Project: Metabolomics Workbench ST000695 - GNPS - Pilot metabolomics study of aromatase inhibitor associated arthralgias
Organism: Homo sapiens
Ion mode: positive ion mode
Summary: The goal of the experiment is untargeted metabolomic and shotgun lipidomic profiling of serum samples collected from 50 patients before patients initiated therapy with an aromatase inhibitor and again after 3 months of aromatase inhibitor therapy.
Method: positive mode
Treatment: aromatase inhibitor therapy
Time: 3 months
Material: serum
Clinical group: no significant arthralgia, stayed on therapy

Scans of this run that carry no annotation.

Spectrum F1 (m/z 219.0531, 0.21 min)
| mass | RA [%] |
| :-: | :-: |
| 54.985 | 5 |
| 71.950 | 3 |
| 98.970 | 100 |
| 116.979 | 4 |
| 158.987 | 30 |
| 159.024 | 17 |
| 176.995 | 4 |
| 203.131 | 4 |

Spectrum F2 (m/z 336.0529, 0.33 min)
| mass | RA [%] |
| :-: | :-: |
| 71.034 | 11 |
| 88.059 | 10 |
| 177.033 | 100 |
| 230.037 | 4 |
| 283.036 | 11 |

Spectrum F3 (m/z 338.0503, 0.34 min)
| mass | RA [%] |
| :-: | :-: |
| 71.038 | 19 |
| 73.036 | 4 |
| 88.065 | 18 |
| 90.060 | 3 |
| 177.043 | 100 |
| 179.041 | 97 |
| 230.045 | 4 |
| 232.045 | 8 |
| 283.052 | 5 |
| 285.048 | 20 |
| 338.049 | 3 |

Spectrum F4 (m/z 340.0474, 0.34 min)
| mass | RA [%] |
| :-: | :-: |
| 71.039 | 14 |
| 73.035 | 7 |
| 88.065 | 11 |
| 90.061 | 6 |
| 105.093 | 3 |
| 177.043 | 33 |
| 179.040 | 100 |
| 181.038 | 31 |
| 232.045 | 5 |
| 234.042 | 4 |
| 285.046 | 5 |
| 287.044 | 8 |

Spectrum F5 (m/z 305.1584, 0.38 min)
| mass | RA [%] |
| :-: | :-: |
| 111.004 | 8 |
| 112.896 | 100 |
| 114.894 | 74 |
| 129.015 | 33 |
| 138.940 | 51 |
| 139.000 | 64 |
| 140.935 | 69 |
| 157.014 | 10 |
| 185.075 | 20 |
| 206.990 | 30 |
| 222.935 | 35 |
| 222.993 | 59 |
| 231.083 | 8 |
| 259.151 | 9 |

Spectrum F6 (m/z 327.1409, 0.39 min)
| mass | RA [%] |
| :-: | :-: |
| 112.896 | 98 |
| 186.828 | 9 |
| 186.998 | 4 |
| 244.785 | 13 |
| 244.950 | 3 |
| 244.960 | 4 |
| 252.863 | 14 |
| 268.826 | 24 |
| 281.138 | 15 |
| 327.138 | 100 |

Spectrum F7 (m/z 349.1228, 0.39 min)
| mass | RA [%] |
| :-: | :-: |
| 112.893 | 11 |
| 112.904 | 4 |
| 114.891 | 38 |
| 116.895 | 9 |
| 119.040 | 15 |
| 158.964 | 21 |
| 166.952 | 9 |
| 168.948 | 21 |
| 233.041 | 38 |
| 248.778 | 3 |
| 272.822 | 27 |
| 349.124 | 100 |

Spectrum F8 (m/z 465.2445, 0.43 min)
| mass | RA [%] |
| :-: | :-: |
| 112.892 | 1 |
| 120.969 | 1 |
| 136.939 | 13 |
| 202.968 | 3 |
| 218.941 | 10 |
| 284.970 | 7 |
| 292.879 | 1 |
| 300.947 | 19 |
| 316.924 | 1 |
| 365.090 | 1 |
| 367.025 | 1 |
| 382.950 | 4 |
| 383.069 | 2 |
| 465.245 | 100 |

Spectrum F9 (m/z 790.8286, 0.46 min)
| mass | RA [%] |
| :-: | :-: |
| 136.939 | 19 |
| 218.941 | 23 |
| 234.918 | 42 |
| 316.919 | 92 |
| 332.892 | 56 |
| 398.919 | 18 |
| 414.891 | 39 |
| 496.904 | 53 |
| 512.873 | 57 |
| 512.895 | 13 |
| 594.875 | 79 |
| 610.850 | 77 |
| 692.858 | 47 |
| 790.834 | 100 |

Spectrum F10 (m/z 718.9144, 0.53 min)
| mass | RA [%] |
| :-: | :-: |
| 59.051 | 1 |
| 133.090 | 2 |
| 267.128 | 1 |
| 332.333 | 1 |
| 425.131 | 10 |
| 425.144 | 3 |
| 426.132 | 6 |
| 455.188 | 1 |
| 594.568 | 3 |
| 659.167 | 3 |
| 718.924 | 100 |

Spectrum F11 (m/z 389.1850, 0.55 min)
| mass | RA [%] |
| :-: | :-: |
| 79.061 | 2 |
| 105.070 | 36 |
| 106.074 | 22 |
| 107.077 | 4 |
| 116.965 | 6 |
| 116.970 | 13 |
| 121.060 | 4 |
| 129.063 | 3 |
| 134.981 | 5 |
| 195.037 | 45 |
| 263.010 | 6 |
| 291.101 | 9 |
| 371.058 | 9 |
| 389.182 | 100 |

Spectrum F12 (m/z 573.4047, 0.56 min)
| mass | RA [%] |
| :-: | :-: |
| 89.061 | 19 |
| 133.086 | 11 |
| 145.121 | 15 |
| 147.104 | 23 |
| 189.152 | 12 |
| 191.128 | 23 |
| 195.040 | 12 |
| 291.209 | 11 |
| 371.228 | 17 |
| 409.160 | 39 |
| 425.137 | 69 |
| 453.175 | 14 |
| 513.184 | 100 |
| 564.902 | 71 |
